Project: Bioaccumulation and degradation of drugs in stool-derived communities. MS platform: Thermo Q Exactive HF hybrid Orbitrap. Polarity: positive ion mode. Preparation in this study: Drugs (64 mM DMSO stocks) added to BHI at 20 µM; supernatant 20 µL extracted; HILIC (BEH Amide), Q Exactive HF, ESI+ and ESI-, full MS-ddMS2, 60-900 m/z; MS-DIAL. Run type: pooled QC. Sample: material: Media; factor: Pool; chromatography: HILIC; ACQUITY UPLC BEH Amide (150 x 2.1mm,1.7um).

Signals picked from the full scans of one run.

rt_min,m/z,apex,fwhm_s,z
0.35,166.098,1.6e6,3,-
0.35,125.071,1.5e6,3,-
0.35,180.159,1.4e6,12,-
0.35,327.918,1.2e6,2,-
0.35,142.991,1.2e6,4,-
0.35,433.820,1.0e6,2,-
0.35,107.071,1.0e6,2,-
0.35,129.959,8.5e5,4,-
0.35,400.845,7.2e5,2,-
0.35,133.105,7.0e5,4,-
0.35,377.829,6.8e5,1,-
0.35,309.895,6.2e5,1,-
0.35,449.814,5.7e5,2,-
0.35,107.518,4.5e5,1,-
0.35,228.008,4.1e5,1,-
0.35,130.086,3.4e5,1,-
0.36,124.087,3.2e6,2,-
0.36,536.166,2.1e6,1,-
0.36,708.512,1.5e6,2,1
0.36,680.481,1.5e6,1,1
0.36,663.454,9.8e5,1,-
0.36,137.000,7.3e5,7,-
0.36,538.164,6.9e5,1,-
0.36,116.144,6.9e5,2,-
0.36,610.184,6.0e5,1,-
0.36,313.929,5.2e5,2,-
0.36,152.995,3.2e5,2,-
0.36,120.066,3.2e5,1,-
0.36,538.723,3.1e5,1,-
0.36,356.353,9.1e5,2,-
0.36,279.159,5.3e5,2,-
0.36,120.081,4.9e5,2,-
0.36,419.316,3.6e5,2,-
0.37,269.248,3.8e6,2,-
0.37,311.295,2.2e6,2,-
0.37,286.274,1.8e6,2,-
0.37,384.347,1.5e6,2,-
0.37,356.316,1.2e6,2,-
0.37,370.368,1.2e6,2,-
0.37,339.290,1.1e6,2,-
0.38,390.249,4.4e6,2,-
0.38,255.196,4.4e6,2,-
0.38,330.228,4.3e6,2,-
0.38,274.201,4.1e6,2,-
0.38,406.244,3.6e6,2,-
0.38,297.243,2.9e6,2,-
0.38,300.254,2.9e6,2,-
0.38,374.254,2.5e6,3,-
0.38,272.222,2.5e6,2,-
0.38,342.301,2.0e6,2,-
0.38,244.227,1.9e6,2,-
0.38,314.269,1.6e6,2,-
0.38,302.233,1.5e6,3,-
0.38,283.227,1.3e6,2,-
0.38,477.365,1.2e6,2,-
0.38,605.393,1.2e6,2,-
0.38,337.274,8.2e5,2,-
0.38,344.280,7.7e5,2,-
0.38,370.295,7.7e5,1,-
0.38,316.176,4.9e6,3,1
0.38,246.134,4.9e6,2,-
0.38,569.406,4.8e6,2,1
0.38,272.186,4.7e6,2,-
0.38,418.244,4.7e6,2,1
0.38,316.212,4.7e6,2,1
0.38,360.238,4.3e6,3,1
0.38,213.149,4.2e6,2,-
0.38,109.101,4.1e6,4,-
0.38,404.265,3.8e6,3,-
0.38,300.181,3.8e6,2,-
0.38,271.154,3.8e6,4,-
0.38,248.149,3.8e6,3,-
0.38,402.249,3.7e6,2,1
0.38,344.207,3.7e6,2,-
0.38,360.202,3.5e6,3,-
0.38,358.223,3.2e6,2,-
0.38,376.197,3.1e6,3,-
0.38,179.107,3.1e6,4,-
0.38,318.228,3.0e6,2,-
0.38,253.180,2.8e6,3,-
0.38,351.235,2.8e6,2,-
0.38,330.191,2.8e6,3,-
0.38,302.160,2.7e6,3,-
0.38,452.250,2.7e6,3,-
0.38,232.154,2.6e6,2,-
0.38,286.201,2.5e6,2,-
0.38,476.286,2.5e6,2,-
0.38,256.155,2.4e6,2,-
0.38,239.164,2.4e6,4,-
0.38,344.243,2.3e6,3,-
0.38,332.243,2.2e6,3,-
0.38,283.154,2.2e6,4,-
0.38,372.311,2.2e6,2,-
0.38,348.238,2.2e6,4,-
0.38,374.290,2.2e6,2,-
0.38,267.232,2.2e6,2,-
0.38,316.248,2.2e6,2,-
0.38,328.212,2.2e6,2,-
0.38,460.291,2.1e6,2,-
0.38,404.228,2.0e6,4,-
0.38,388.233,2.0e6,3,-
0.38,492.281,1.9e6,3,-
0.38,388.270,1.9e6,3,-
0.38,188.128,1.9e6,2,-
0.38,416.264,1.9e6,3,-
0.38,372.238,1.8e6,2,-
0.38,358.295,1.8e6,2,-
0.38,446.275,1.7e6,3,-
0.38,462.270,1.7e6,4,-
0.38,295.227,1.7e6,2,-
0.38,372.275,1.7e6,2,-
0.38,448.291,1.7e6,2,-
0.38,225.185,1.6e6,2,-
0.38,223.169,1.6e6,2,-
0.38,297.206,1.6e6,2,-
0.38,430.317,1.5e6,1,-
0.38,402.285,1.5e6,3,-
0.38,241.180,1.5e6,2,-
0.38,229.107,1.5e6,3,-
0.38,386.290,1.5e6,2,-
0.38,358.259,1.5e6,3,-
0.38,464.286,1.5e6,4,-
0.38,369.227,1.4e6,3,-
0.38,185.154,1.4e6,2,-
0.38,167.143,1.4e6,2,-
0.38,360.311,1.4e6,2,-
0.38,183.138,1.4e6,3,-
0.38,432.296,1.4e6,2,-
0.38,414.358,1.4e6,2,-
0.38,416.228,1.4e6,2,-
0.38,87.044,1.4e6,2,-
0.38,388.306,1.3e6,2,-
0.38,430.280,1.3e6,2,-
0.38,474.270,1.2e6,3,-
0.38,416.337,1.2e6,2,-
0.38,237.185,1.2e6,3,-
0.38,400.306,1.2e6,1,-
0.38,400.233,1.1e6,2,-
0.38,400.270,1.1e6,2,-
0.38,372.201,1.1e6,2,-
0.38,430.244,1.1e6,3,-
0.38,358.187,1.1e6,2,-
0.38,432.224,1.1e6,1,-
0.38,226.012,1.1e6,6,-
0.38,444.296,1.0e6,3,-
0.38,283.190,1.0e6,4,-
0.38,428.337,1.0e6,2,-
0.38,462.307,1.0e6,2,-
0.38,165.164,1.0e6,2,-
0.38,311.222,1.0e6,3,-
0.38,390.285,9.5e5,2,-
0.38,207.138,9.5e5,3,-
0.38,353.232,9.3e5,2,-
0.38,472.364,8.8e5,2,-
0.38,386.217,8.5e5,2,-
0.38,474.307,8.5e5,3,-
0.38,356.207,8.3e5,2,-
0.38,446.312,8.1e5,2,-
0.38,127.112,7.8e5,2,-
0.38,151.148,6.8e5,3,-
0.38,386.327,6.6e5,2,-
0.39,436.255,4.7e6,3,1
0.39,290.196,4.2e6,3,-
0.39,123.117,3.5e6,3,-
0.39,167.107,3.4e6,3,-
0.39,213.112,3.4e6,3,-
0.39,330.264,3.3e6,2,-
0.39,313.237,2.9e6,2,-
0.39,125.096,2.7e6,4,-
0.39,434.239,2.7e6,4,1
0.39,273.170,2.5e6,3,-
0.39,276.217,2.0e6,1,-
0.39,230.139,1.9e6,3,-
0.39,239.128,1.8e6,4,-
0.39,179.154,1.8e6,3,-
0.39,346.259,1.6e6,2,-
0.39,141.127,1.5e6,2,-
0.39,149.133,1.4e6,2,-
0.39,343.212,1.4e6,3,-
0.39,418.280,1.3e6,3,-
0.39,169.122,1.3e6,4,-
0.39,295.190,1.3e6,4,-
0.39,446.239,9.5e5,3,-
0.39,209.154,9.2e5,3,-
0.39,313.201,9.0e5,4,-
0.39,490.266,8.8e5,3,-
0.39,281.211,8.5e5,2,-
0.39,299.222,8.3e5,2,-
0.39,488.286,8.0e5,2,-
0.39,388.197,7.6e5,2,-
0.39,534.328,7.5e5,2,-
0.39,402.212,6.9e5,2,-
0.39,458.312,6.3e5,2,-
0.40,459.241,4.7e6,2,-
0.40,288.217,4.0e6,2,-
0.40,211.133,3.7e6,3,-
0.40,271.191,3.3e6,2,-
0.40,304.212,3.1e6,3,-
0.40,559.166,2.3e6,2,-
0.40,600.192,2.0e6,2,-
